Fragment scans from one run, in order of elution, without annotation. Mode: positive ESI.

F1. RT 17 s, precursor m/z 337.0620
| peak_mz | int [%] |
| :--- | :--- |
| 337.0622 | 100 |
| 204.0253 | 11 |
| 279.0568 | 9 |
| 233.0504 | 4 |
| 203.0759 | 4 |
| 247.0649 | 2 |
| 138.0538 | 2 |
| 205.0295 | 2 |
| 146.0195 | 2 |
| 132.0042 | 2 |
| 235.0675 | 2 |
| 221.0908 | 2 |
| 178.0111 | 1 |
| 175.0493 | 1 |

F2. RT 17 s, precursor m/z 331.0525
| peak_mz | int [%] |
| :--- | :--- |
| 331.0527 | 100 |
| 287.0553 | 14 |
| 305.0649 | 11 |
| 243.0626 | 8 |
| 271.0320 | 7 |
| 207.0448 | 7 |
| 269.0452 | 5 |
| 306.0683 | 4 |
| 183.0501 | 4 |
| 261.0788 | 4 |
| 181.0686 | 3 |
| 203.0535 | 3 |
| 288.1736 | 2 |
| 164.0239 | 2 |

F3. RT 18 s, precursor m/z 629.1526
| peak_mz | int [%] |
| :--- | :--- |
| 337.0616 | 100 |
| 338.0656 | 14 |
| 315.0809 | 13 |
| 629.1502 | 9 |

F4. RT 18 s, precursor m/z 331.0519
| peak_mz | int [%] |
| :--- | :--- |
| 331.0533 | 100 |
| 287.0559 | 38 |
| 225.0570 | 26 |
| 305.0673 | 25 |
| 243.0656 | 12 |
| 261.0736 | 10 |
| 269.0565 | 7 |
| 203.0471 | 7 |
| 323.0756 | 7 |
| 213.0538 | 6 |
| 199.0744 | 5 |
| 289.0320 | 5 |
| 306.0641 | 5 |
| 217.0855 | 4 |

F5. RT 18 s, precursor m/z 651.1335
| peak_mz | int [%] |
| :--- | :--- |
| 315.0795 | 100 |
| 359.0424 | 68 |
| 651.1362 | 27 |
| 316.0853 | 13 |
| 360.0476 | 10 |
| 269.0521 | 5 |
| 301.0357 | 3 |
| 403.0056 | 3 |

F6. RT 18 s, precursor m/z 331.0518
| peak_mz | int [%] |
| :--- | :--- |
| 331.0522 | 100 |
| 305.0652 | 22 |
| 243.0646 | 13 |
| 287.0568 | 11 |
| 225.0558 | 9 |
| 269.0414 | 7 |
| 181.0643 | 5 |
| 201.0604 | 5 |
| 172.0252 | 4 |
| 226.0617 | 4 |
| 306.0630 | 4 |
| 162.0077 | 4 |
| 199.0783 | 3 |
| 235.2034 | 3 |

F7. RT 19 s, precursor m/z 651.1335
| peak_mz | int [%] |
| :--- | :--- |
| 315.0801 | 100 |
| 359.0448 | 96 |
| 651.1359 | 35 |
| 360.0453 | 13 |
| 316.0818 | 12 |
| 269.0465 | 6 |
| 337.0584 | 4 |
| 353.0378 | 3 |

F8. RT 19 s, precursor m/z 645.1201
| peak_mz | int [%] |
| :--- | :--- |
| 353.0309 | 100 |
| 645.1198 | 15 |
| 354.0381 | 13 |
| 315.0799 | 8 |
| 359.0466 | 6 |
| 355.0395 | 5 |
| 371.0387 | 4 |

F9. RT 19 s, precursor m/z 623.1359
| peak_mz | int [%] |
| :--- | :--- |
| 331.0473 | 100 |
| 540.0015 | 38 |
| 623.1377 | 23 |
| 477.9887 | 22 |
| 332.0480 | 17 |
| 351.9588 | 13 |
| 287.0569 | 13 |
| 558.0184 | 11 |
| 305.0664 | 10 |
| 393.9716 | 10 |
| 455.9869 | 8 |
| 337.0617 | 7 |
| 349.0523 | 7 |
| 331.9509 | 6 |

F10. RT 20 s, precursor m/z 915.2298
| peak_mz | int [%] |
| :--- | :--- |
| 331.0498 | 100 |
| 315.0797 | 94 |
| 623.1401 | 59 |
| 624.1467 | 23 |
| 337.0628 | 21 |
| 332.0558 | 13 |
| 359.0425 | 12 |
| 733.0540 | 11 |
| 645.1210 | 10 |
| 316.0832 | 8 |
| 629.1650 | 7 |
| 749.1032 | 7 |
| 554.8937 | 6 |
| 651.1330 | 6 |

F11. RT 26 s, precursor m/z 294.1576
| peak_mz | int [%] |
| :--- | :--- |
| 160.0614 | 100 |
| 132.0669 | 35 |
| 161.0654 | 8 |
| 276.1464 | 6 |

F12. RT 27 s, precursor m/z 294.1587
| peak_mz | int [%] |
| :--- | :--- |
| 160.0617 | 100 |
| 132.0665 | 34 |
| 161.0642 | 6 |

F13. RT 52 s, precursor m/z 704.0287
| peak_mz | int [%] |
| :--- | :--- |
| 644.0154 | 100 |
| 645.0190 | 26 |
| 412.8654 | 4 |
| 518.8993 | 4 |
| 149.0170 | 4 |
| 452.8326 | 4 |
| 622.0466 | 4 |
| 573.0052 | 4 |
| 344.8990 | 3 |
| 451.1269 | 3 |
| 538.9254 | 3 |

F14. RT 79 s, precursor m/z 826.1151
| peak_mz | int [%] |
| :--- | :--- |
| 622.0329 | 100 |
| 644.0064 | 24 |
| 188.0731 | 19 |
| 623.0142 | 14 |
| 729.3967 | 14 |
| 205.0995 | 14 |
| 206.0723 | 11 |
| 288.9342 | 11 |
| 83.0239 | 11 |
| 627.5684 | 10 |
| 441.1262 | 8 |
| 616.9573 | 7 |
| 620.7096 | 7 |
| 622.5114 | 6 |

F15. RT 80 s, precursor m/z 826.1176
| peak_mz | int [%] |
| :--- | :--- |
| 622.0323 | 100 |
| 205.0992 | 39 |
| 188.0700 | 36 |
| 623.0198 | 17 |
| 644.0153 | 8 |
| 682.9648 | 7 |
| 393.9692 | 7 |
| 621.0425 | 7 |
| 206.0991 | 6 |
| 335.1072 | 6 |
| 533.1046 | 6 |
| 625.0883 | 6 |
| 657.3490 | 6 |
| 624.0192 | 6 |

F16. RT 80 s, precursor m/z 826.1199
| peak_mz | int [%] |
| :--- | :--- |
| 622.0256 | 100 |
| 205.1019 | 50 |
| 623.0248 | 18 |
| 188.0744 | 12 |
| 624.0273 | 10 |
| 156.9895 | 8 |
| 678.8163 | 7 |
| 643.9938 | 7 |
| 569.7017 | 6 |
| 553.5748 | 6 |
| 485.0730 | 6 |
| 329.9522 | 5 |
| 704.9024 | 5 |
| 226.9589 | 5 |

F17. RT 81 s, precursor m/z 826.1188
| peak_mz | int [%] |
| :--- | :--- |
| 622.0258 | 100 |
| 205.0992 | 44 |
| 188.0721 | 19 |
| 644.0109 | 15 |
| 623.0303 | 15 |
| 740.7399 | 8 |
| 149.0167 | 8 |
| 720.9802 | 8 |
| 678.9138 | 7 |
| 746.9556 | 6 |
| 206.1039 | 6 |
| 477.9872 | 6 |
| 554.0439 | 6 |
| 793.7954 | 6 |

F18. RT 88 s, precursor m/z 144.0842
| peak_mz | int [%] |
| :--- | :--- |
| 144.0826 | 100 |
| 84.9612 | 22 |
| 122.0196 | 8 |
| 83.0215 | 6 |
| 118.0664 | 6 |

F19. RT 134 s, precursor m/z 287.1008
| peak_mz | int [%] |
| :--- | :--- |
| 287.0993 | 100 |
| 270.0741 | 22 |
| 153.0036 | 6 |
| 169.0598 | 5 |
| 230.9502 | 3 |

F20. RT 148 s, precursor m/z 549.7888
| peak_mz | int [%] |
| :--- | :--- |
| 549.7924 | 100 |
| 296.1471 | 22 |
| 110.0747 | 11 |
| 472.7430 | 8 |
| 540.2181 | 7 |
| 324.1482 | 6 |
| 453.1872 | 6 |
| 228.0967 | 5 |
| 217.1026 | 4 |
| 306.1222 | 4 |
| 247.1135 | 4 |
| 311.1381 | 3 |
| 454.2151 | 3 |
| 225.1016 | 3 |

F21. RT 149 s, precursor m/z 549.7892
| peak_mz | int [%] |
| :--- | :--- |
| 549.7884 | 100 |
| 110.0743 | 16 |
| 324.1470 | 12 |
| 296.1472 | 11 |
| 472.1467 | 9 |
| 297.1566 | 9 |
| 418.7392 | 7 |
| 138.0647 | 7 |
| 314.7057 | 7 |
| 199.0681 | 7 |
| 518.2722 | 7 |
| 542.6050 | 7 |
| 175.1226 | 6 |
| 481.7542 | 6 |

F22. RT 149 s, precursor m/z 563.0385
| peak_mz | int [%] |
| :--- | :--- |
| 293.0155 | 100 |
| 294.0147 | 49 |
| 311.0237 | 23 |
| 314.9985 | 14 |
| 525.9455 | 14 |
| 156.9834 | 13 |
| 288.9298 | 12 |
| 458.8999 | 11 |
| 561.2668 | 11 |
| 553.7126 | 10 |
| 267.1141 | 9 |
| 322.0904 | 9 |
| 314.8859 | 8 |
| 426.9724 | 8 |

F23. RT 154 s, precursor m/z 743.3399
| peak_mz | int [%] |
| :--- | :--- |
| 743.3461 | 100 |
| 680.3379 | 28 |
| 480.1793 | 20 |
| 497.1938 | 17 |
| 635.0618 | 17 |
| 641.9967 | 15 |
| 680.8839 | 14 |
| 504.7737 | 14 |
| 654.2879 | 14 |
| 555.5398 | 13 |
| 334.9127 | 13 |
| 534.2617 | 13 |
| 735.8691 | 13 |
| 464.2004 | 12 |

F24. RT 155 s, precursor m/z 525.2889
| peak_mz | int [%] |
| :--- | :--- |
| 525.2858 | 100 |
| 404.0573 | 13 |
| 258.8831 | 11 |
| 136.0627 | 10 |
| 306.8472 | 9 |
| 396.2361 | 8 |
| 373.9344 | 8 |
| 162.9205 | 8 |
| 475.1631 | 8 |
| 470.1289 | 7 |
| 421.9875 | 7 |
| 495.0167 | 7 |
| 372.0151 | 6 |
| 376.9091 | 6 |

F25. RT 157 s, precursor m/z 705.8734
| peak_mz | int [%] |
| :--- | :--- |
| 644.0125 | 100 |
| 645.0151 | 29 |
| 614.3183 | 15 |
| 483.2576 | 12 |
| 228.1347 | 12 |
| 644.8167 | 11 |
| 637.6681 | 10 |
| 704.3540 | 10 |
| 300.1947 | 9 |
| 579.8562 | 9 |
| 145.0488 | 9 |
| 567.9905 | 8 |
| 135.0012 | 8 |
| 703.8998 | 7 |

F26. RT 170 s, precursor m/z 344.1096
| peak_mz | int [%] |
| :--- | :--- |
| 344.1068 | 100 |
| 151.1002 | 48 |
| 198.0616 | 37 |
| 149.0737 | 15 |
| 136.0767 | 15 |
| 329.0835 | 9 |
| 296.1040 | 7 |
| 181.0538 | 6 |
| 122.0981 | 6 |
| 120.9973 | 5 |
| 80.9523 | 5 |
| 179.0278 | 5 |
| 311.0674 | 5 |
| 180.0492 | 5 |

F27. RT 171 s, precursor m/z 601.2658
| peak_mz | int [%] |
| :--- | :--- |
| 601.2625 | 100 |
| 301.1175 | 66 |
| 285.1325 | 37 |
| 286.1282 | 18 |
| 372.0683 | 17 |
| 144.1227 | 14 |
| 345.9911 | 12 |
| 87.0600 | 12 |
| 509.5429 | 12 |
| 398.7849 | 11 |
| 464.8001 | 11 |
| 422.0869 | 11 |
| 421.3134 | 11 |
| 234.1294 | 11 |

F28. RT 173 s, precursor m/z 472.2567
| peak_mz | int [%] |
| :--- | :--- |
| 472.2572 | 100 |
| 365.1185 | 13 |
| 295.1461 | 11 |
| 314.8293 | 10 |
| 398.0023 | 9 |
| 270.1191 | 9 |
| 258.9623 | 8 |
| 285.9623 | 8 |
| 294.9828 | 8 |
| 380.9565 | 8 |
| 410.8157 | 7 |
| 417.1737 | 7 |
| 426.9422 | 6 |
| 290.8788 | 6 |

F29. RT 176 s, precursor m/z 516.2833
| peak_mz | int [%] |
| :--- | :--- |
| 516.2825 | 100 |
| 303.1881 | 21 |
| 343.1578 | 17 |
| 439.9321 | 16 |
| 276.1486 | 14 |
| 343.1877 | 14 |
| 305.1219 | 12 |
| 306.9455 | 12 |
| 505.7995 | 12 |
| 89.0597 | 11 |
| 303.1356 | 10 |
| 340.1198 | 10 |
| 346.9619 | 10 |
| 480.9672 | 10 |

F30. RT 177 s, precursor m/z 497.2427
| peak_mz | int [%] |
| :--- | :--- |
| 303.1958 | 100 |
| 257.1924 | 55 |
| 285.1836 | 31 |
| 321.2123 | 31 |
| 267.1752 | 26 |
| 304.2047 | 22 |
| 322.2067 | 20 |
| 229.1607 | 19 |
| 227.1465 | 16 |
| 199.1441 | 13 |
| 239.1760 | 12 |
| 258.1921 | 8 |
| 348.0658 | 8 |
| 377.9451 | 8 |

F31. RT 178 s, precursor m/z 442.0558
| peak_mz | int [%] |
| :--- | :--- |
| 182.0637 | 100 |
| 362.0921 | 19 |
| 282.1192 | 12 |
| 184.0598 | 11 |
| 309.0531 | 9 |
| 151.1009 | 7 |
| 297.1403 | 7 |
| 149.0703 | 7 |
| 361.9482 | 7 |
| 283.1216 | 6 |
| 296.1371 | 6 |
| 341.8939 | 6 |
| 298.1499 | 6 |
| 136.0751 | 6 |

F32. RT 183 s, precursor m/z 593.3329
| peak_mz | int [%] |
| :--- | :--- |
| 593.3293 | 100 |
| 343.1632 | 87 |
| 591.3168 | 62 |
| 344.1717 | 42 |
| 345.1794 | 28 |
| 469.2553 | 17 |
| 467.2407 | 12 |
| 468.2485 | 10 |
| 458.8363 | 9 |
| 591.1945 | 9 |
| 285.1595 | 9 |
| 415.2825 | 8 |
| 520.1904 | 8 |
| 184.9482 | 7 |

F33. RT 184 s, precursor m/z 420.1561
| peak_mz | int [%] |
| :--- | :--- |
| 299.1418 | 100 |
| 300.1423 | 22 |
| 265.1436 | 14 |
| 374.8272 | 11 |
| 201.0519 | 10 |
| 239.1187 | 9 |
| 342.1398 | 9 |
| 226.1134 | 9 |
| 250.8954 | 8 |
| 231.1107 | 8 |
| 301.1398 | 8 |
| 358.0240 | 8 |
| 359.0203 | 8 |
| 369.0953 | 7 |

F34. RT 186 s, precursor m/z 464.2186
| peak_mz | int [%] |
| :--- | :--- |
| 464.2180 | 100 |
| 297.1219 | 30 |
| 288.1535 | 14 |
| 271.1048 | 6 |
| 299.1353 | 5 |
| 195.0941 | 5 |
| 223.0937 | 4 |
| 392.0511 | 4 |
| 237.1020 | 4 |
| 417.9528 | 4 |
| 345.1665 | 4 |
| 441.0393 | 4 |
| 253.1911 | 4 |
| 394.9904 | 4 |

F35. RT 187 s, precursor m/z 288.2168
| peak_mz | int [%] |
| :--- | :--- |
| 288.2142 | 100 |
| 85.0307 | 42 |
| 263.0724 | 22 |
| 229.1454 | 22 |
| 144.1036 | 14 |
| 112.1223 | 11 |
| 110.0221 | 10 |
| 272.2572 | 10 |
| 161.0464 | 9 |
| 86.0327 | 9 |
| 230.1499 | 9 |
| 82.9466 | 8 |
| 133.0664 | 8 |
| 137.0073 | 8 |

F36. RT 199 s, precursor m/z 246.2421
| peak_mz | int [%] |
| :--- | :--- |
| 246.2416 | 100 |
| 124.0895 | 10 |
| 138.9740 | 8 |
| 83.0244 | 7 |
| 84.9634 | 6 |
| 172.0491 | 6 |

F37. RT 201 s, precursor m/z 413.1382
| peak_mz | int [%] |
| :--- | :--- |
| 142.9407 | 100 |
| 413.1375 | 22 |
| 160.9523 | 11 |
| 346.1045 | 6 |
| 201.1653 | 5 |
| 203.1865 | 5 |
| 340.2705 | 5 |
| 145.1008 | 5 |
| 251.1878 | 5 |
| 336.1360 | 5 |
| 371.1667 | 5 |
| 127.0417 | 4 |
| 227.0917 | 4 |
| 161.1362 | 4 |

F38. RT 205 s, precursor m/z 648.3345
| peak_mz | int [%] |
| :--- | :--- |
| 648.3315 | 100 |
| 472.3016 | 90 |
| 475.3315 | 18 |
| 473.3029 | 16 |
| 614.2717 | 12 |
| 86.0928 | 11 |
| 614.2126 | 11 |
| 566.8759 | 10 |
| 577.8187 | 8 |
| 304.9041 | 8 |
| 472.1514 | 8 |
| 474.3112 | 8 |
| 629.2554 | 7 |
| 278.8991 | 6 |

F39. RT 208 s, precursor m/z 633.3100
| peak_mz | int [%] |
| :--- | :--- |
| 633.3067 | 100 |
| 400.3235 | 58 |
| 281.2434 | 49 |
| 399.3220 | 31 |
| 457.2794 | 30 |
| 382.3304 | 26 |
| 628.1776 | 22 |
| 459.2859 | 21 |
| 282.2516 | 19 |
| 513.8535 | 16 |
| 631.2698 | 15 |
| 615.2269 | 13 |
| 237.1210 | 13 |
| 223.1538 | 13 |

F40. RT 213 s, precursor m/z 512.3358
| peak_mz | int [%] |
| :--- | :--- |
| 512.3323 | 100 |
| 184.0721 | 73 |
| 104.1087 | 42 |
| 339.2695 | 13 |
| 494.3162 | 12 |
| 337.2365 | 11 |
| 416.9967 | 11 |
| 150.9419 | 10 |
| 419.2194 | 10 |
| 151.0751 | 10 |
| 476.9908 | 10 |
| 175.1448 | 10 |
| 297.2475 | 9 |
| 447.1221 | 9 |

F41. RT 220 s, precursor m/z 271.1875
| peak_mz | int [%] |
| :--- | :--- |
| 271.1891 | 100 |
| 190.9408 | 13 |
| 255.1467 | 11 |
| 256.2612 | 10 |
| 144.0518 | 10 |
| 82.9472 | 8 |
| 111.0814 | 8 |
| 195.1415 | 8 |
| 132.9544 | 6 |
| 171.0446 | 4 |
| 135.0431 | 3 |

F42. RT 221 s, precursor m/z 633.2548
| peak_mz | int [%] |
| :--- | :--- |
| 633.2546 | 100 |
| 299.1396 | 42 |
| 301.1211 | 8 |
| 300.1400 | 7 |
| 454.9044 | 7 |
| 411.1595 | 6 |
| 545.7746 | 6 |
| 455.1970 | 6 |
| 301.1616 | 6 |
| 551.9690 | 6 |
| 328.1337 | 5 |
| 429.1657 | 5 |
| 241.1116 | 5 |
| 281.1334 | 5 |

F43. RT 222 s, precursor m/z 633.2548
| peak_mz | int [%] |
| :--- | :--- |
| 633.2609 | 100 |
| 299.1414 | 37 |
| 286.1243 | 16 |
| 301.1231 | 14 |
| 287.0642 | 12 |
| 329.1130 | 12 |
| 327.1354 | 12 |
| 165.0993 | 11 |
| 289.1106 | 9 |
| 429.1765 | 9 |
| 407.3292 | 8 |
| 459.1371 | 8 |
| 301.1479 | 8 |
| 454.9218 | 8 |

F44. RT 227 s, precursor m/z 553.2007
| peak_mz | int [%] |
| :--- | :--- |
| 553.2050 | 100 |
| 377.1714 | 98 |
| 378.1770 | 34 |
| 331.1676 | 28 |
| 290.1263 | 15 |
| 477.5135 | 14 |
| 172.0208 | 13 |
| 490.5086 | 13 |
| 200.9489 | 12 |
| 487.1923 | 12 |
| 488.1607 | 12 |
| 417.2314 | 11 |
| 364.1513 | 11 |
| 389.1784 | 11 |

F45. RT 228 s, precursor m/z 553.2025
| peak_mz | int [%] |
| :--- | :--- |
| 553.2009 | 100 |
| 377.1674 | 86 |
| 378.1707 | 35 |
| 331.1636 | 15 |
| 507.1953 | 10 |
| 422.9683 | 9 |
| 455.2663 | 9 |
| 333.1726 | 9 |
| 375.0361 | 9 |
| 209.0147 | 8 |
| 345.1486 | 8 |
| 487.2024 | 8 |
| 308.0663 | 7 |
| 287.2018 | 6 |

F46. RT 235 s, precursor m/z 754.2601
| peak_mz | int [%] |
| :--- | :--- |
| 299.1393 | 100 |
| 584.2672 | 80 |
| 585.2624 | 39 |
| 450.1186 | 37 |
| 286.1311 | 21 |
| 468.1290 | 18 |
| 300.1364 | 14 |
| 452.1134 | 13 |
| 586.2660 | 12 |
| 451.1212 | 11 |
| 287.1458 | 9 |
| 438.1175 | 8 |
| 329.0922 | 7 |
| 183.0877 | 6 |

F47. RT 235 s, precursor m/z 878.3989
| peak_mz | int [%] |
| :--- | :--- |
| 308.1264 | 100 |
| 593.2646 | 21 |
| 309.1309 | 15 |
| 594.2720 | 9 |
| 326.1384 | 9 |
| 311.1319 | 3 |
| 310.1266 | 3 |
| 327.1355 | 3 |

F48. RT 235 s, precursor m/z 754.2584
| peak_mz | int [%] |
| :--- | :--- |
| 299.1386 | 100 |
| 584.2670 | 85 |
| 585.2693 | 45 |
| 450.1161 | 27 |
| 468.1276 | 22 |
| 300.1451 | 18 |
| 286.1330 | 17 |
| 736.2532 | 16 |
| 298.1314 | 10 |
| 586.2727 | 9 |
| 451.1222 | 6 |
| 569.2360 | 5 |
| 584.2078 | 5 |
| 287.0868 | 5 |

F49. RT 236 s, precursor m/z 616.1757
| peak_mz | int [%] |
| :--- | :--- |
| 616.1749 | 100 |
| 557.1668 | 20 |
| 558.1593 | 17 |
| 498.1504 | 11 |
| 331.9562 | 9 |
| 497.8701 | 6 |
| 205.0855 | 6 |
| 351.9648 | 5 |
| 247.9433 | 5 |
| 291.9366 | 5 |
| 336.9471 | 5 |
| 270.0005 | 5 |
| 374.0218 | 5 |
| 499.2551 | 5 |

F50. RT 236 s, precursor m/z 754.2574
| peak_mz | int [%] |
| :--- | :--- |
| 584.2625 | 100 |
| 299.1383 | 75 |
| 286.1288 | 28 |
| 450.1143 | 25 |
| 585.2664 | 23 |
| 737.2468 | 16 |
| 300.1414 | 15 |
| 736.2552 | 13 |
| 438.1144 | 12 |
| 738.2559 | 9 |
| 451.1219 | 9 |
| 586.2654 | 8 |
| 271.1049 | 6 |
| 468.1253 | 6 |

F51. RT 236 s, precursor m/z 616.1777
| peak_mz | int [%] |
| :--- | :--- |
| 616.1804 | 100 |
| 557.1624 | 23 |
| 614.1760 | 9 |
| 254.9248 | 6 |
| 498.1400 | 6 |
| 329.9600 | 6 |
| 558.1652 | 6 |
| 289.9428 | 5 |
| 571.1802 | 5 |
| 393.9642 | 4 |
| 428.9613 | 4 |
| 438.6959 | 4 |
| 476.0071 | 4 |
| 597.7137 | 4 |

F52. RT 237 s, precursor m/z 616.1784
| peak_mz | int [%] |
| :--- | :--- |
| 616.1775 | 100 |
| 557.1667 | 15 |
| 558.1639 | 9 |
| 614.1913 | 7 |
| 274.9322 | 6 |
| 498.1487 | 6 |
| 543.1332 | 5 |
| 559.1846 | 5 |
| 168.9783 | 4 |
| 499.1506 | 4 |
| 478.0178 | 4 |
| 540.0246 | 4 |
| 329.9604 | 4 |
| 269.9357 | 4 |

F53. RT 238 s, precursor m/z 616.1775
| peak_mz | int [%] |
| :--- | :--- |
| 616.1773 | 100 |
| 557.1616 | 15 |
| 614.1825 | 6 |
| 558.1635 | 5 |
| 477.9951 | 5 |
| 485.7904 | 4 |
| 488.1933 | 3 |
| 599.1738 | 3 |
| 335.2219 | 3 |
| 229.9216 | 3 |
| 191.9620 | 3 |
| 320.1232 | 3 |
| 538.2675 | 3 |
| 299.1584 | 3 |

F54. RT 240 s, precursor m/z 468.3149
| peak_mz | int [%] |
| :--- | :--- |
| 184.0737 | 100 |
| 468.3080 | 77 |
| 287.1418 | 18 |
| 450.2952 | 17 |
| 377.0769 | 15 |
| 457.9935 | 15 |
| 246.1145 | 14 |
| 120.9400 | 13 |
| 358.1082 | 10 |
| 184.0488 | 10 |
| 402.9648 | 10 |
| 407.1918 | 10 |
| 185.0785 | 10 |
| 440.8647 | 9 |

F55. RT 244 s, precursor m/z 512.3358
| peak_mz | int [%] |
| :--- | :--- |
| 512.3403 | 100 |
| 184.0764 | 28 |
| 453.0395 | 15 |
| 510.3343 | 14 |
| 306.0923 | 13 |
| 473.2250 | 12 |
| 104.1105 | 12 |
| 335.2847 | 11 |
| 183.0162 | 10 |
| 186.0819 | 10 |
| 336.8331 | 10 |
| 437.2565 | 10 |
| 475.3165 | 10 |
| 509.3933 | 10 |

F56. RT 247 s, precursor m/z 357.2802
| peak_mz | int [%] |
| :--- | :--- |
| 357.2774 | 100 |
| 339.2334 | 14 |
| 247.1703 | 11 |
| 243.2139 | 10 |
| 338.2096 | 9 |
| 221.1540 | 9 |
| 163.1468 | 8 |
| 261.1866 | 7 |
| 195.1367 | 7 |
| 269.1534 | 6 |
| 193.1232 | 6 |
| 340.2108 | 6 |
| 301.2168 | 5 |
| 135.1160 | 5 |

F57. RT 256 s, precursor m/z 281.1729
| peak_mz | int [%] |
| :--- | :--- |
| 281.1738 | 100 |
| 223.1401 | 9 |
| 192.9637 | 5 |
| 224.1358 | 4 |
| 219.1686 | 4 |
| 240.0980 | 4 |
| 206.9996 | 4 |
| 235.8383 | 4 |
| 265.1458 | 4 |
| 203.1848 | 3 |
| 221.0732 | 3 |
| 95.0784 | 3 |

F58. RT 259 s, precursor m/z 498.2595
| peak_mz | int [%] |
| :--- | :--- |
| 184.0735 | 100 |
| 496.3420 | 36 |
| 104.1090 | 28 |
| 437.2010 | 22 |
| 498.2543 | 17 |
| 213.1621 | 8 |
| 321.2494 | 7 |
| 186.0800 | 6 |
| 357.3022 | 6 |
| 433.1995 | 6 |
| 226.9473 | 5 |
| 474.3163 | 5 |
| 328.9224 | 5 |
| 478.3343 | 5 |

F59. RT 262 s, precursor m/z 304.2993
| peak_mz | int [%] |
| :--- | :--- |
| 304.2987 | 100 |
| 212.2367 | 12 |
| 91.0674 | 8 |
| 257.2239 | 7 |
| 211.1590 | 7 |
| 222.0230 | 7 |
| 302.3145 | 7 |
| 207.0651 | 6 |
| 184.8290 | 5 |
| 285.1754 | 5 |
| 277.1405 | 4 |

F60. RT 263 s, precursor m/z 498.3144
| peak_mz | int [%] |
| :--- | :--- |
| 496.3403 | 100 |
| 184.0746 | 75 |
| 104.1091 | 39 |
| 459.2466 | 10 |
| 319.2370 | 8 |
| 437.2129 | 8 |
| 478.3479 | 7 |
| 313.2448 | 7 |
| 387.2629 | 7 |
| 175.0689 | 6 |
| 498.3203 | 6 |
| 438.1606 | 6 |
| 109.1028 | 5 |
| 143.0842 | 5 |

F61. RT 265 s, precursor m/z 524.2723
| peak_mz | int [%] |
| :--- | :--- |
| 522.3527 | 100 |
| 524.2711 | 86 |
| 184.0742 | 75 |
| 104.1083 | 56 |
| 463.2195 | 34 |
| 464.2292 | 19 |
| 159.1211 | 14 |
| 476.2432 | 13 |
| 339.7939 | 10 |
| 150.9413 | 10 |
| 521.3459 | 10 |
| 105.1118 | 9 |
| 421.2282 | 9 |
| 491.2704 | 9 |

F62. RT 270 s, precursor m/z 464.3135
| peak_mz | int [%] |
| :--- | :--- |
| 464.3117 | 100 |
| 447.3486 | 40 |
| 429.3331 | 30 |
| 292.3045 | 23 |
| 390.2845 | 20 |
| 310.3079 | 19 |
| 446.3189 | 18 |
| 421.3380 | 14 |
| 445.9252 | 13 |
| 447.3022 | 13 |
| 199.0782 | 13 |
| 423.2735 | 13 |
| 390.4706 | 13 |
| 98.9865 | 12 |

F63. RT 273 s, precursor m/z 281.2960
| peak_mz | int [%] |
| :--- | :--- |
| 281.2950 | 100 |
| 278.1422 | 14 |
| 139.1105 | 10 |
| 155.1082 | 9 |
| 169.1173 | 8 |
| 270.9412 | 7 |
| 263.2364 | 5 |
| 80.9513 | 4 |

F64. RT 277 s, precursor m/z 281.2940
| peak_mz | int [%] |
| :--- | :--- |
| 281.2974 | 100 |
| 207.1864 | 10 |
| 160.9252 | 9 |

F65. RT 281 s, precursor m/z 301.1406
| peak_mz | int [%] |
| :--- | :--- |
| 301.1450 | 100 |
| 299.1801 | 21 |
| 209.1930 | 12 |
| 265.2568 | 12 |
| 182.0327 | 11 |
| 291.1507 | 9 |
| 83.0885 | 8 |
| 121.1031 | 8 |
| 81.0764 | 8 |
| 123.1162 | 8 |
| 261.1808 | 8 |
| 114.1362 | 7 |
| 224.2167 | 7 |
| 242.9617 | 7 |

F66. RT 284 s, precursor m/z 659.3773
| peak_mz | int [%] |
| :--- | :--- |
| 659.3742 | 100 |
| 483.3498 | 39 |
| 484.3635 | 16 |
| 505.2314 | 13 |
| 255.8492 | 12 |
| 279.1975 | 12 |
| 624.8249 | 12 |
| 602.2040 | 11 |
| 222.9691 | 11 |
| 494.1997 | 11 |
| 504.7225 | 11 |
| 117.0903 | 10 |
| 322.8847 | 10 |
| 389.9890 | 10 |

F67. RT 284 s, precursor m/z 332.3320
| peak_mz | int [%] |
| :--- | :--- |
| 332.3283 | 100 |
| 240.2713 | 38 |
| 330.2489 | 25 |
| 119.0848 | 21 |
| 91.0630 | 12 |
| 296.1790 | 11 |
| 194.9695 | 9 |
| 212.2437 | 7 |
| 257.1446 | 5 |

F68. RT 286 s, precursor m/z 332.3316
| peak_mz | int [%] |
| :--- | :--- |
| 332.3288 | 100 |
| 240.2698 | 11 |
| 330.3283 | 8 |
| 176.1019 | 6 |
| 292.2350 | 6 |
| 297.1332 | 6 |
| 313.2500 | 5 |
| 201.0419 | 5 |
| 309.2194 | 5 |
| 241.2721 | 5 |
| 164.1144 | 4 |
| 92.0601 | 4 |
| 310.8980 | 4 |

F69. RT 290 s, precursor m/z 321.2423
| peak_mz | int [%] |
| :--- | :--- |
| 321.2411 | 100 |
| 277.9324 | 14 |
| 181.0113 | 11 |
| 113.9645 | 9 |
| 164.1517 | 9 |
| 239.1048 | 9 |
| 113.0962 | 8 |
| 319.2294 | 8 |

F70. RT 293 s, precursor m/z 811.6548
| peak_mz | int [%] |
| :--- | :--- |
| 184.0746 | 100 |
| 185.0799 | 12 |
| 809.5131 | 8 |
| 670.4361 | 7 |
| 244.9976 | 7 |
| 409.2218 | 7 |
| 540.2260 | 7 |
| 549.4208 | 7 |
| 716.2731 | 7 |
| 808.6216 | 7 |
| 699.2948 | 6 |
| 184.1063 | 6 |
| 342.2029 | 6 |
| 627.5311 | 6 |

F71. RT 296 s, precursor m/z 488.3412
| peak_mz | int [%] |
| :--- | :--- |
| 485.3186 | 100 |
| 488.3481 | 61 |
| 473.3623 | 29 |
| 364.8399 | 23 |
| 176.9818 | 21 |
| 427.3049 | 21 |
| 449.2461 | 20 |
| 99.0833 | 20 |
| 471.2956 | 18 |
| 321.2325 | 17 |
| 291.2283 | 16 |
| 181.1034 | 16 |
| 430.1117 | 16 |
| 229.1523 | 15 |

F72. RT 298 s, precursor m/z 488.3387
| peak_mz | int [%] |
| :--- | :--- |
| 488.3441 | 100 |
| 485.3133 | 69 |
| 299.2677 | 61 |
| 387.2908 | 59 |
| 175.1370 | 53 |
| 243.2166 | 52 |
| 109.1037 | 50 |
| 379.2825 | 49 |
| 486.3276 | 49 |
| 145.1047 | 48 |
| 251.2060 | 47 |
| 316.2779 | 47 |
| 123.0792 | 44 |
| 425.3609 | 43 |

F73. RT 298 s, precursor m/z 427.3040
| peak_mz | int [%] |
| :--- | :--- |
| 427.3055 | 100 |
| 425.2827 | 38 |
| 391.3264 | 33 |
| 425.2211 | 28 |
| 347.7323 | 18 |
| 165.1606 | 15 |
| 425.3745 | 15 |
| 411.3434 | 14 |
| 361.6624 | 14 |
| 357.2469 | 13 |
| 178.1155 | 13 |
| 363.3312 | 12 |
| 408.2795 | 12 |
| 244.8441 | 11 |

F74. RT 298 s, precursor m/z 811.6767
| peak_mz | int [%] |
| :--- | :--- |
| 184.0745 | 100 |
| 811.6654 | 48 |
| 185.0752 | 14 |
| 501.3385 | 10 |
| 753.5126 | 9 |
| 776.4876 | 9 |
| 496.2852 | 8 |
| 347.9533 | 8 |
| 277.2189 | 8 |
| 101.0587 | 7 |
| 571.1979 | 7 |
| 400.9945 | 7 |
| 471.3127 | 7 |
| 694.1974 | 7 |

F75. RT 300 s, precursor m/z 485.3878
| peak_mz | int [%] |
| :--- | :--- |
| 305.2491 | 100 |
| 482.3715 | 96 |
| 319.2815 | 79 |
| 171.1041 | 78 |
| 337.2590 | 71 |
| 163.1471 | 69 |
| 241.1442 | 65 |
| 277.2192 | 61 |
| 133.1034 | 58 |
| 432.3564 | 58 |
| 161.1338 | 57 |
| 264.1692 | 56 |
| 292.2403 | 56 |
| 125.1346 | 54 |

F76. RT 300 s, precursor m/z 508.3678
| peak_mz | int [%] |
| :--- | :--- |
| 505.3452 | 100 |
| 339.2526 | 63 |
| 176.1548 | 36 |
| 246.9150 | 35 |
| 245.1877 | 25 |
| 272.2394 | 25 |
| 233.1539 | 24 |
| 506.8571 | 24 |
| 471.3597 | 22 |
| 483.3064 | 22 |
| 506.3479 | 20 |
| 360.8329 | 20 |
| 406.9203 | 20 |
| 132.0591 | 18 |

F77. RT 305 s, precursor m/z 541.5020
| peak_mz | int [%] |
| :--- | :--- |
| 541.5059 | 100 |
| 173.1393 | 10 |
| 358.2907 | 10 |
| 156.9822 | 9 |
| 312.1551 | 9 |
| 331.8626 | 7 |
| 539.4094 | 7 |
| 230.0792 | 7 |
| 438.2033 | 7 |
| 75.0197 | 6 |
| 509.3290 | 6 |
| 538.3464 | 6 |
| 538.5038 | 6 |
| 486.1122 | 6 |

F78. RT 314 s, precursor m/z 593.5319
| peak_mz | int [%] |
| :--- | :--- |
| 593.5336 | 100 |
| 575.5164 | 26 |
| 591.4271 | 10 |
| 279.2306 | 9 |
| 590.4230 | 7 |
| 264.2433 | 6 |
| 123.1156 | 6 |
| 590.3798 | 5 |
| 140.0691 | 5 |
| 591.3067 | 5 |
| 577.5357 | 5 |
| 341.2610 | 4 |
| 576.5258 | 4 |
| 405.3255 | 3 |

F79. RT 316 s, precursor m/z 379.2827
| peak_mz | int [%] |
| :--- | :--- |
| 379.2822 | 100 |
| 377.3175 | 3 |
| 377.2604 | 3 |
| 321.2375 | 3 |
| 355.1812 | 3 |
| 377.3662 | 3 |
| 377.1683 | 2 |
| 345.2757 | 2 |
| 363.8132 | 2 |
| 303.2173 | 2 |
| 370.1466 | 2 |
| 239.0522 | 2 |
| 195.0506 | 2 |
| 339.1186 | 2 |

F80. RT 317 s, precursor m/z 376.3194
| peak_mz | int [%] |
| :--- | :--- |
| 376.3186 | 100 |
| 127.0752 | 12 |
| 337.1764 | 10 |
| 275.1600 | 8 |
| 374.2753 | 8 |
| 199.0006 | 7 |
| 374.2211 | 7 |
| 332.2997 | 7 |
| 264.2413 | 6 |
| 287.1113 | 6 |
| 305.0886 | 6 |
| 319.1866 | 5 |

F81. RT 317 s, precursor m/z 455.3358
| peak_mz | int [%] |
| :--- | :--- |
| 455.3316 | 100 |
| 396.3607 | 28 |
| 401.3476 | 18 |
| 419.3630 | 18 |
| 395.3457 | 14 |
| 402.3478 | 14 |
| 189.0060 | 10 |
| 337.0750 | 9 |
| 438.3705 | 9 |
| 373.3590 | 9 |
| 183.1741 | 9 |
| 221.0850 | 8 |
| 263.2381 | 8 |
| 345.2801 | 8 |

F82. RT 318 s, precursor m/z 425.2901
| peak_mz | int [%] |
| :--- | :--- |
| 425.2903 | 100 |
| 151.1528 | 8 |
| 160.1178 | 8 |
| 169.0502 | 8 |
| 164.1143 | 7 |
| 229.1196 | 7 |
| 263.2018 | 7 |
| 123.1192 | 6 |
| 239.1051 | 6 |
| 314.1943 | 6 |
| 235.1253 | 6 |
| 328.0387 | 6 |
| 387.3314 | 6 |
| 145.1002 | 5 |

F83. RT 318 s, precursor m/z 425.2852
| peak_mz | int [%] |
| :--- | :--- |
| 425.2876 | 100 |
| 387.3273 | 13 |
| 137.0985 | 11 |
| 406.3511 | 10 |
| 405.3406 | 9 |
| 388.3244 | 8 |
| 97.1064 | 7 |
| 187.0578 | 7 |
| 114.1394 | 7 |
| 389.3404 | 6 |
| 408.3118 | 6 |
| 80.9504 | 6 |
| 267.2810 | 6 |
| 277.2162 | 5 |

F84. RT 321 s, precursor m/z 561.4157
| peak_mz | int [%] |
| :--- | :--- |
| 561.4116 | 100 |
| 559.4024 | 31 |
| 310.3054 | 11 |
| 337.2328 | 10 |
| 299.3064 | 9 |
| 309.3296 | 6 |
| 278.0251 | 5 |
| 559.2521 | 4 |
| 327.3298 | 4 |
| 340.2578 | 4 |
| 361.4024 | 4 |
| 545.5047 | 4 |
| 528.2648 | 3 |
| 558.3316 | 3 |

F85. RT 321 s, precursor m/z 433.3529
| peak_mz | int [%] |
| :--- | :--- |
| 415.3420 | 100 |
| 341.3066 | 98 |
| 267.2718 | 34 |
| 342.3078 | 30 |
| 131.0750 | 29 |
| 75.0462 | 26 |
| 416.3468 | 15 |
| 389.3506 | 14 |
| 109.1038 | 12 |
| 343.3160 | 11 |
| 98.1034 | 7 |
| 137.1310 | 7 |
| 339.8524 | 7 |
| 83.0901 | 7 |

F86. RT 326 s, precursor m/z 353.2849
| peak_mz | int [%] |
| :--- | :--- |
| 353.2824 | 100 |
| 331.3058 | 53 |
| 313.2971 | 16 |
| 336.2355 | 13 |
| 99.0640 | 11 |
| 113.0799 | 10 |
| 332.3190 | 8 |
| 102.1324 | 8 |
| 247.2116 | 7 |
| 99.1223 | 6 |
| 95.0144 | 6 |
| 127.1130 | 6 |
| 141.1105 | 6 |
| 147.0841 | 6 |

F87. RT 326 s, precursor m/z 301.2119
| peak_mz | int [%] |
| :--- | :--- |
| 301.2153 | 100 |
| 258.2514 | 30 |
| 257.2455 | 16 |
| 240.2442 | 10 |
| 216.8475 | 8 |
| 259.2597 | 8 |
| 212.2381 | 8 |
| 110.1025 | 7 |
| 158.9942 | 7 |
| 163.1511 | 7 |
| 203.7661 | 7 |
| 89.0631 | 7 |
| 151.1493 | 6 |
| 231.1767 | 6 |

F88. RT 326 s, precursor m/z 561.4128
| peak_mz | int [%] |
| :--- | :--- |
| 561.4128 | 100 |
| 339.2516 | 71 |
| 559.3962 | 47 |
| 340.2522 | 14 |
| 302.2160 | 9 |
| 301.2107 | 7 |
| 247.1666 | 7 |
| 281.1719 | 6 |
| 282.2773 | 4 |
| 361.2302 | 4 |
| 559.5149 | 4 |
| 310.3117 | 3 |
| 558.3803 | 3 |
| 559.3021 | 3 |

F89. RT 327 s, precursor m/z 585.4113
| peak_mz | int [%] |
| :--- | :--- |
| 361.2313 | 100 |
| 585.4094 | 90 |
| 583.3974 | 20 |
| 362.2392 | 18 |
| 299.1456 | 15 |
| 583.2609 | 7 |
| 565.3742 | 6 |
| 444.8293 | 6 |
| 582.3610 | 6 |
| 361.1818 | 6 |
| 188.1004 | 6 |
| 565.3266 | 5 |
| 335.2105 | 5 |
| 345.9806 | 5 |

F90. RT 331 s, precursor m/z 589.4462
| peak_mz | int [%] |
| :--- | :--- |
| 587.5505 | 100 |
| 589.4450 | 46 |
| 339.2475 | 14 |
| 587.4260 | 10 |
| 586.4321 | 8 |
| 361.2449 | 4 |
| 558.4518 | 4 |
| 110.1050 | 4 |
| 140.0720 | 3 |
| 279.2326 | 3 |
| 362.2325 | 3 |
| 557.4242 | 3 |
| 111.1186 | 3 |

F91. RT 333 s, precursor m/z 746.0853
| peak_mz | int [%] |
| :--- | :--- |
| 387.2769 | 100 |
| 382.3014 | 79 |
| 387.7772 | 51 |
| 383.3005 | 51 |
| 566.4281 | 48 |
| 384.3108 | 45 |
| 381.2990 | 40 |
| 388.2730 | 39 |
| 567.4337 | 37 |
| 341.3075 | 32 |
| 566.9334 | 29 |
| 507.2775 | 29 |
| 267.2673 | 23 |
| 342.3128 | 17 |

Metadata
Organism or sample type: Homo sapiens
Instrument: maXis
Dataset: DrugMetabolism
